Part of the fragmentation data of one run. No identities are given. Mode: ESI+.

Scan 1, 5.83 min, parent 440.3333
90.9882[97]
97.0644[100]
167.1032[75]
203.0730[70]
287.1099[88]
387.2118[77]
388.1960[77]
390.7467[70]
413.2199[77]
429.7200[77]

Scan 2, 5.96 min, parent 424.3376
85.0279[13]
109.0972[6]
123.1121[7]
255.0945[6]
322.3145[8]
322.3704[6]
323.3067[7]
355.1513[6]
357.3502[6]
424.3403[100]

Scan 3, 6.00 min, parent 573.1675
171.1015[4]
191.0945[5]
230.0811[7]
233.0809[5]
372.1945[5]
381.0949[6]
430.7647[5]
451.1514[4]
555.3384[4]
573.1733[100]

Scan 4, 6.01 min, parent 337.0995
109.1039[11]
119.0343[12]
129.0916[16]
135.0693[11]
173.1289[11]
195.1404[20]
299.2516[12]
320.9062[11]
335.2216[15]
337.1036[100]

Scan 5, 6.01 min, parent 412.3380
85.0301[14]
108.0994[12]
149.0090[10]
151.1633[11]
157.0518[12]
283.1551[11]
366.2175[13]
410.0842[12]
410.3060[13]
412.3398[100]

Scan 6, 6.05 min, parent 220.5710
105.0336[100]
106.0389[19]
160.9972[42]
162.1059[19]
163.0733[43]
178.9818[25]
197.0102[22]
209.0687[20]
215.0227[39]
218.0718[21]

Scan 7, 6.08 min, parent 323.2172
83.0866[16]
105.0342[13]
125.0553[16]
125.0932[13]
218.1302[19]
230.2199[12]
231.2091[17]
321.2366[15]
321.6663[12]
323.2190[100]

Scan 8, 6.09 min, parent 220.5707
83.0866[12]
105.0336[100]
106.0326[13]
146.0508[18]
160.9923[13]
191.1801[15]
197.0132[23]
215.0213[41]
216.0090[14]
218.0686[30]

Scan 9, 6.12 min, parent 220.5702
105.0341[100]
116.9836[22]
160.9838[31]
163.0753[38]
179.0024[38]
183.9958[21]
197.0104[28]
209.0648[46]
215.0233[70]
216.0326[34]

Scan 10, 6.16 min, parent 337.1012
211.2124[53]
245.2268[71]
253.2151[66]
297.2328[61]
303.2646[53]
317.1748[71]
319.2032[61]
320.2465[71]
320.6815[100]
322.0667[63]

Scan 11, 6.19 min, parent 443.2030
101.0680[7]
155.0863[7]
218.9841[7]
233.2303[9]
243.1635[6]
347.2023[6]
385.1881[7]
403.0690[7]
441.2977[7]
443.2047[100]

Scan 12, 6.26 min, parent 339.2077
122.0713[31]
203.1127[32]
223.1202[33]
232.1286[33]
232.1487[33]
261.1471[34]
293.1438[39]
310.1874[52]
337.1006[84]
339.2078[100]

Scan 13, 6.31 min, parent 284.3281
83.0886[5]
95.0852[4]
99.0404[5]
109.0645[5]
113.0583[6]
121.0922[6]
125.0957[6]
160.1166[6]
163.0734[5]
284.3307[100]

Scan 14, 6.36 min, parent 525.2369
207.0498[24]
269.1790[33]
305.1964[25]
331.2132[29]
357.2293[29]
419.2679[24]
445.2385[23]
445.2866[34]
446.2856[26]
525.2402[100]

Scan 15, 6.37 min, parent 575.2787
227.9624[3]
309.1331[4]
347.1652[3]
455.3319[14]
495.3287[4]
551.9877[3]
572.2695[4]
573.3542[3]
573.4009[4]
575.2828[100]

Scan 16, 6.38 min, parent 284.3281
109.1038[11]
125.0954[8]
127.1418[8]
149.1319[8]
177.1665[8]
183.0972[9]
187.1507[9]
227.2143[9]
250.1788[8]
284.3305[100]

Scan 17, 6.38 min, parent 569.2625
149.0940[16]
189.0407[16]
215.0675[16]
270.1777[19]
277.0895[36]
401.2544[21]
489.3106[48]
491.3146[22]
567.2133[23]
569.2670[100]

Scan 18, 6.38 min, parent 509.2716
136.0431[16]
217.1079[16]
385.2975[17]
429.3195[100]
430.3187[45]
441.3855[18]
451.5052[19]
482.7797[20]
507.3193[22]
507.5047[16]

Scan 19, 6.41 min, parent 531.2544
172.1085[20]
185.1049[22]
217.1549[22]
219.0607[21]
376.1081[24]
451.3622[54]
479.2855[21]
497.3097[31]
500.0269[25]
531.2616[100]

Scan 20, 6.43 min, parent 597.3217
199.0630[7]
297.2466[7]
332.6669[7]
336.2324[7]
467.1257[8]
473.3486[8]
510.8302[6]
517.3719[100]
518.3736[33]
595.3791[35]

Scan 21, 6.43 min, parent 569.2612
85.0991[22]
169.1353[20]
241.1430[23]
371.2653[21]
409.2941[20]
421.2780[25]
489.3114[26]
566.3749[23]
567.3984[22]
569.2660[100]

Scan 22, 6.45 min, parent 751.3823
287.1467[5]
477.1342[3]
631.4360[12]
632.4414[6]
650.4501[3]
650.4896[5]
651.4587[4]
749.4545[5]
749.5048[7]
751.3879[100]

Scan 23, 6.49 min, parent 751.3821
199.1531[3]
227.0705[3]
335.0724[3]
353.1391[3]
631.4375[8]
632.4418[4]
650.4622[3]
671.4999[4]
749.4820[3]
751.3879[100]

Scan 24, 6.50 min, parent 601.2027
173.1490[15]
204.9047[21]
233.0765[19]
334.1217[16]
381.0967[17]
415.2505[16]
416.2738[16]
479.1645[19]
518.3759[19]
601.2026[100]

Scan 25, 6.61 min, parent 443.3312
95.1279[8]
161.0022[9]
267.1522[10]
271.8468[9]
299.1141[9]
315.1461[8]
364.3034[9]
389.2445[9]
441.3109[10]
443.3332[100]

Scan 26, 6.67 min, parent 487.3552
133.0883[4]
203.1236[4]
252.0878[5]
257.0700[4]
421.0403[4]
443.0979[5]
469.2666[5]
485.2019[5]
485.3410[5]
487.3579[100]

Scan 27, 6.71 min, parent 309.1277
113.0964[7]
179.1418[6]
206.0182[6]
223.1030[5]
229.0406[5]
276.2183[5]
290.2807[6]
292.2724[6]
307.1479[6]
309.1292[100]

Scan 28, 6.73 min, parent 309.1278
129.0918[9]
135.1158[8]
245.0681[8]
265.2546[11]
273.2474[10]
291.1566[9]
292.1599[7]
293.2467[7]
309.1313[100]

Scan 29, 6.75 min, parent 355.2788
178.2230[7]
221.0103[12]
237.2161[9]
263.0823[6]
291.1527[7]
298.2017[7]
310.3524[18]
326.1680[9]
329.1998[9]
355.2820[100]

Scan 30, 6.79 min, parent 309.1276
137.0996[7]
148.9991[6]
176.9861[6]
183.0459[6]
183.0971[6]
201.1502[10]
230.0597[7]
249.1748[8]
273.1546[9]
309.1297[100]

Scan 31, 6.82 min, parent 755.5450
99.0802[39]
157.1215[100]
175.1322[19]
215.1639[56]
216.1675[10]
233.1738[26]
251.1862[12]
273.2058[28]
349.2597[12]
755.5519[13]

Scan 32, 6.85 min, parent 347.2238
191.0592[12]
203.1111[34]
209.0733[9]
232.1335[17]
249.1051[14]
252.1546[8]
261.1544[10]
289.1315[8]
307.1438[10]
347.2273[100]

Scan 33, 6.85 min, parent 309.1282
93.0666[15]
123.1144[9]
149.1330[8]
200.8568[8]
237.1641[9]
258.1317[8]
265.1409[7]
307.1718[10]
307.2206[10]
309.1307[100]

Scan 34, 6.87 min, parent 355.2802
85.1010[8]
148.9702[8]
177.0077[12]
206.9881[8]
209.0331[8]
231.0646[10]
250.0342[8]
281.1750[9]
290.1481[9]
355.2832[100]

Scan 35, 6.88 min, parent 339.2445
81.0248[53]
122.9731[55]
130.9902[53]
170.9923[73]
171.0313[57]
173.1474[63]
231.0581[63]
311.2130[55]
315.1448[96]
337.1048[100]

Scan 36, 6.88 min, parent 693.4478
201.1647[12]
212.9237[12]
217.1493[12]
233.1424[12]
272.9676[12]
287.1201[13]
366.2064[15]
492.6713[12]
690.4755[13]
693.4537[100]

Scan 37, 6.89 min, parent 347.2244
145.0755[13]
187.7863[14]
203.1095[23]
249.1125[13]
251.1566[17]
261.1570[20]
289.1291[21]
307.1414[17]
316.8525[12]
347.2273[100]

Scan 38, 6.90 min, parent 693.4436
121.0265[20]
153.0892[43]
340.9747[26]
401.0770[24]
421.3357[27]
435.2366[22]
465.0540[25]
691.3792[29]
691.4713[38]
693.4524[100]

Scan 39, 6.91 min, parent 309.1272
159.0242[21]
162.9006[9]
190.0144[9]
201.8519[11]
228.9381[9]
239.1129[11]
306.3805[13]
307.1555[9]
307.2328[10]
309.1289[100]

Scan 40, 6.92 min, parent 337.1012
101.0622[16]
151.1488[12]
217.0262[14]
257.2370[12]
293.8850[15]
303.1785[17]
319.1219[14]
335.1785[18]
335.2066[12]
337.1019[100]

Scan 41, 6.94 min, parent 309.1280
83.0831[6]
95.0852[8]
99.0800[7]
123.1145[7]
289.1315[6]
290.2806[7]
293.1377[6]
293.2468[8]
303.1714[8]
309.1307[100]

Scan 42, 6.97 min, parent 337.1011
76.0380[10]
172.1109[9]
234.1129[9]
239.0352[9]
263.1953[9]
294.1972[17]
316.0405[10]
335.1717[10]
335.2979[9]
337.1033[100]

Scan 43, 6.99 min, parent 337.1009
112.9816[11]
115.9581[15]
121.0984[12]
156.9816[13]
162.9889[14]
189.0185[15]
191.0197[11]
197.9963[15]
335.2087[15]
337.1043[100]

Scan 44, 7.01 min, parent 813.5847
99.0803[42]
117.0909[29]
157.1215[100]
158.1262[15]
175.1320[23]
215.1638[43]
233.1769[16]
291.2161[18]
331.2469[13]
813.5914[18]

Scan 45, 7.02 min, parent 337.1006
93.0743[13]
103.0356[11]
152.0976[16]
177.0023[10]
305.1995[11]
321.1882[11]
332.9613[14]
335.1306[14]
335.2546[11]
337.1054[100]

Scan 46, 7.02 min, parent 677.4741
173.1578[5]
184.9019[5]
244.1397[5]
305.1717[5]
469.2632[5]
562.8586[5]
613.2401[5]
619.4399[7]
675.4689[21]
677.4799[100]

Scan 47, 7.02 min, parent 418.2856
81.0302[29]
89.0628[27]
99.0775[30]
115.0732[43]
117.0908[78]
157.1222[100]
177.1189[32]
215.1635[56]
291.2379[25]
371.2434[23]

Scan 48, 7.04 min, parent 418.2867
81.0319[49]
99.0803[48]
115.0743[23]
117.0915[100]
157.1223[87]
158.1276[27]
175.1327[35]
215.1649[21]
233.1776[22]
367.2658[21]

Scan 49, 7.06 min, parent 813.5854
99.0794[27]
115.0753[18]
117.0911[19]
157.1220[100]
158.1275[16]
175.1322[19]
215.1641[32]
233.1742[25]
273.2049[19]
291.2138[16]

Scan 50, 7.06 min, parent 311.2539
149.1282[5]
192.7802[5]
219.2053[6]
225.1658[3]
244.9026[4]
267.1552[5]
276.8570[5]
309.1283[10]
309.2870[7]
311.2541[100]

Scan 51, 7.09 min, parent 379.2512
115.0061[50]
175.0920[45]
196.1211[32]
209.0447[38]
253.0855[42]
255.1140[38]
290.2669[31]
351.1672[71]
376.7518[88]
377.2613[100]

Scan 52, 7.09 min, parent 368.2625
81.0298[35]
115.1100[49]
117.0879[100]
119.1040[31]
173.1537[78]
175.1342[38]
177.1402[28]
233.1756[50]
311.2195[42]
368.2645[28]

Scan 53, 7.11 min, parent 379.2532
115.1087[17]
174.1789[15]
202.1179[15]
203.1100[17]
227.1247[15]
293.1513[18]
356.7600[15]
376.7565[33]
377.2519[36]
379.2571[100]

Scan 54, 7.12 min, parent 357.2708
99.0800[30]
115.1116[20]
117.0910[100]
173.1548[23]
175.1322[58]
176.1073[14]
231.1944[16]
233.1757[27]
291.2179[18]
311.1815[16]

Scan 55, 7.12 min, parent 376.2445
145.0683[8]
173.1501[8]
174.0899[11]
191.0630[9]
203.1089[16]
231.0876[7]
232.1285[13]
289.1336[11]
347.1755[15]
376.2477[100]

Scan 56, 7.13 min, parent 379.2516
203.1099[26]
261.1579[26]
271.2332[25]
296.8659[31]
345.1538[31]
347.1843[27]
368.7643[31]
376.7549[100]
377.2498[45]
377.2914[25]

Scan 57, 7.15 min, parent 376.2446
115.1129[24]
195.1127[24]
201.1167[21]
203.1150[100]
232.1319[71]
260.1611[21]
289.1323[27]
347.1791[33]
347.2316[22]
376.2474[84]

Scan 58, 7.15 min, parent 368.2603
95.0793[33]
99.0799[36]
115.0787[39]
115.1118[100]
165.1243[34]
173.1522[37]
231.1985[45]
232.1946[32]
259.1727[34]
293.1647[36]

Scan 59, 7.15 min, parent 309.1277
111.0806[16]
223.2098[11]
265.2415[8]
276.2048[10]
288.9620[9]
307.1580[8]
309.1297[100]

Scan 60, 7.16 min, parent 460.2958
133.0859[29]
144.0733[15]
199.1249[16]
210.1142[16]
222.1400[16]
261.1320[15]
351.6923[16]
353.2139[15]
457.8199[18]
460.3018[100]

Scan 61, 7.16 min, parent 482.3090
89.0553[28]
97.0997[24]
175.1473[32]
218.0334[38]
233.0845[36]
297.0476[26]
393.2109[26]
403.2493[27]
466.3344[27]
482.3155[100]

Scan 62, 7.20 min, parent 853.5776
223.1503[7]
276.1021[6]
311.1848[8]
327.1114[7]
391.3255[7]
515.2539[8]
521.3080[7]
608.4020[7]
850.6732[7]
853.5811[100]

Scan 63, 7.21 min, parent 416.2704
89.0571[19]
175.0498[20]
191.1056[14]
237.2286[15]
239.2450[17]
308.6641[17]
371.2885[16]
396.4200[19]
414.3362[27]
416.2695[100]

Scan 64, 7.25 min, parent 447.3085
81.0320[35]
99.0806[55]
101.0952[27]
109.1039[21]
117.0900[75]
157.1225[100]
175.1363[54]
215.1634[22]
233.1746[28]
371.2383[25]

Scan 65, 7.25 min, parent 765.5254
241.8828[14]
287.1909[12]
301.2187[12]
387.2000[15]
407.0453[14]
414.2285[12]
421.2701[13]
465.3415[12]
762.5925[14]
765.5359[100]

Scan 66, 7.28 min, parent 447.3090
81.0308[33]
81.0704[30]
99.0799[71]
117.0903[80]
157.1223[100]
175.1317[37]
206.1407[28]
215.1645[28]
233.1725[47]
371.2416[30]

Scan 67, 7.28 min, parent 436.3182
93.0724[27]
99.0789[43]
101.0981[28]
115.0758[35]
117.0889[73]
157.1222[38]
158.1242[59]
175.1324[100]
233.1746[61]
414.2849[26]

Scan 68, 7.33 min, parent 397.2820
81.0310[39]
115.0761[17]
115.1112[55]
117.0909[100]
118.0960[23]
173.1521[93]
175.1324[49]
176.1383[20]
231.1963[19]
233.1748[43]

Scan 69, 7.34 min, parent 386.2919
101.0958[10]
115.0757[13]
115.1122[30]
117.0909[100]
173.1543[17]
175.1345[49]
233.1754[41]
291.2176[15]
349.2673[12]
368.3893[12]

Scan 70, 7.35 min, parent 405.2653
115.1112[22]
172.1400[9]
173.1552[12]
174.0923[17]
191.0601[11]
203.1120[29]
231.0913[10]
232.1311[23]
307.1362[11]
405.2700[100]

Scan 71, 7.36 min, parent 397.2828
81.0311[25]
115.0749[24]
115.1124[100]
117.0907[86]
173.1539[34]
175.1333[59]
233.1747[47]
291.2131[32]
309.2300[13]
311.2278[14]

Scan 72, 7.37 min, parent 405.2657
115.1101[18]
171.1373[16]
173.1533[15]
203.1123[23]
215.1118[10]
231.0908[12]
290.1702[13]
347.1740[15]
391.3431[25]
405.2694[100]

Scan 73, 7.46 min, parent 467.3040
89.0580[16]
99.0798[17]
117.0913[50]
133.0828[14]
157.1197[21]
175.1327[20]
289.1593[16]
351.2439[14]
456.3225[15]
467.3083[100]

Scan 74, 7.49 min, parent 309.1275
121.1029[14]
124.1195[14]
183.0649[10]
199.1725[12]
201.0628[9]
212.8769[8]
219.2376[10]
256.8596[9]
307.2693[10]
309.1298[100]

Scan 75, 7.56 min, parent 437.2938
81.0300[3]
115.1117[10]
116.1161[3]
173.1566[8]
174.1582[3]
203.1037[3]
231.2013[4]
434.7916[12]
435.2913[7]
437.2970[100]

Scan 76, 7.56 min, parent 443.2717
115.1104[65]
191.0207[34]
207.0163[41]
209.0358[39]
247.0472[100]
249.0520[27]
289.0945[42]
304.1099[32]
305.0952[38]
307.0861[52]

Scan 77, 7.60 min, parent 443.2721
116.1194[16]
209.0370[25]
215.1673[16]
247.0452[24]
249.0601[31]
262.0826[21]
304.1065[16]
305.0902[18]
307.0967[18]
443.2739[100]

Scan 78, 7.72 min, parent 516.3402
81.0348[7]
99.0809[14]
115.0638[5]
115.0788[4]
157.1216[6]
158.1254[7]
496.3296[5]
506.3623[5]
510.2145[5]
516.3457[100]

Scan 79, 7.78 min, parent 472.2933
115.1107[100]
116.1152[32]
117.0894[32]
247.0494[69]
249.0614[41]
289.1010[37]
307.1023[30]
365.1485[40]
367.1504[32]
472.2982[92]

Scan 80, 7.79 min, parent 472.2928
115.1129[30]
117.0903[29]
173.1554[29]
247.0452[56]
249.0440[30]
305.0862[21]
307.1013[33]
365.1480[44]
423.1903[24]
472.2995[100]

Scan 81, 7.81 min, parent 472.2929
184.1469[21]
189.0069[28]
249.0550[41]
290.1545[24]
291.2342[22]
305.0886[21]
307.1071[26]
365.1488[42]
423.1934[32]
472.2990[100]

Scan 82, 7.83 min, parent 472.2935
173.1546[32]
217.1450[28]
247.0494[35]
251.0544[35]
305.0902[31]
307.1082[32]
313.2760[49]
320.1931[29]
455.3703[33]
472.2935[100]

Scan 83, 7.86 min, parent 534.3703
81.0318[18]
99.0808[36]
115.0752[19]
117.0906[36]
157.1218[100]
175.1339[48]
177.1193[13]
215.1647[31]
233.1738[27]
371.2358[15]

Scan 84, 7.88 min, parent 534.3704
81.0308[26]
99.0810[37]
115.0753[26]
117.0908[38]
157.1214[100]
175.1324[28]
177.1169[22]
215.1641[22]
233.1734[31]
291.2162[17]

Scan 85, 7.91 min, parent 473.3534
101.0948[9]
115.0758[13]
115.1130[46]
117.0910[100]
118.0961[8]
173.1541[45]
174.1572[11]
175.1334[65]
233.1749[42]
291.2181[13]

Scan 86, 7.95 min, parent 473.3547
101.0966[6]
115.0751[11]
115.1124[47]
117.0915[100]
118.0941[7]
173.1539[31]
175.1336[56]
233.1752[30]
291.2167[10]
349.2611[6]

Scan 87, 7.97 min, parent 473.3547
115.0759[6]
115.1122[35]
117.0914[100]
173.1544[25]
175.1329[48]
176.1359[5]
233.1749[26]
291.2178[9]

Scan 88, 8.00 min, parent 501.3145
115.1102[30]
173.1524[23]
189.0061[24]
191.0203[36]
211.0171[22]
247.0485[46]
249.0669[33]
307.1058[41]
365.1505[22]
501.3194[100]

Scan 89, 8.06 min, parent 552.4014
81.0695[21]
97.0648[27]
99.0805[27]
115.0740[29]
117.0910[94]
118.0948[18]
157.1199[32]
175.1332[100]
233.1728[34]
550.6267[18]

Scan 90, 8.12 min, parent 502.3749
99.0806[6]
101.0953[7]
115.1117[38]
117.0908[100]
118.0934[7]
173.1533[34]
175.1329[47]
176.1359[6]
233.1743[30]
291.2169[7]

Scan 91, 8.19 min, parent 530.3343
173.1523[83]
191.0198[100]
192.0261[43]
193.0240[46]
209.0291[64]
247.0469[40]
249.0618[65]
305.0877[79]
367.1389[36]
423.1978[45]

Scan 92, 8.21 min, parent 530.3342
115.1107[28]
117.0902[36]
173.1542[45]
191.0225[45]
209.0418[23]
231.0513[26]
233.1769[25]
247.0496[27]
528.8337[24]
530.3393[100]

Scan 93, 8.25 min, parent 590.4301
81.0308[17]
99.0805[46]
101.0966[16]
115.0752[30]
117.0910[35]
157.1221[100]
175.1322[38]
215.1632[23]
233.1743[43]
371.2385[16]

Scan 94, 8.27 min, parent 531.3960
99.0788[14]
101.0962[18]
115.1109[52]
117.0908[100]
135.0992[12]
173.1546[45]
175.1327[40]
176.1311[14]
233.1747[20]
291.2178[14]

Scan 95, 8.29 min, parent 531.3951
99.0806[12]
101.0952[8]
115.0758[18]
115.1114[55]
117.0905[100]
173.1533[48]
175.1323[49]
176.1364[11]
233.1755[36]
291.2140[8]

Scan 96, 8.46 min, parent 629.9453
99.0839[48]
118.0890[46]
157.1215[88]
293.2056[58]
396.2217[45]
411.2749[44]
581.3918[100]
600.3679[45]
611.2149[50]
629.9504[48]

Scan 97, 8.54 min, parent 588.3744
115.1385[42]
117.0919[47]
173.1512[53]
175.1307[38]
231.1929[30]
249.0614[36]
262.0660[30]
307.0962[33]
365.1472[32]
588.3832[100]

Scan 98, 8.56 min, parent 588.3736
101.0962[26]
115.1116[100]
117.0902[26]
173.1516[61]
174.1577[32]
175.1396[26]
209.0186[22]
233.1711[22]
289.0969[30]
588.3806[78]

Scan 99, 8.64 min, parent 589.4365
101.0962[10]
115.0753[12]
115.1121[73]
117.0908[100]
118.0950[8]
173.1538[71]
174.1565[9]
175.1329[66]
233.1744[35]
291.2184[17]

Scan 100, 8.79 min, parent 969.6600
95.0500[17]
309.1465[17]
406.2774[18]
570.9847[18]
611.9229[17]
633.1790[17]
639.9419[28]
640.4432[38]
641.4390[19]
967.6942[100]

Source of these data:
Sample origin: Homo sapiens
Instrument: maXis
Preparation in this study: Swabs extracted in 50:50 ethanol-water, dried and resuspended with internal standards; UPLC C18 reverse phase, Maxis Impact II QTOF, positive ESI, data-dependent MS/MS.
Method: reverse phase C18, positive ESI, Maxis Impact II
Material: skin swab, armpit
Time: Week 4
Clinical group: healthy
Data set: Lululemon clothes study
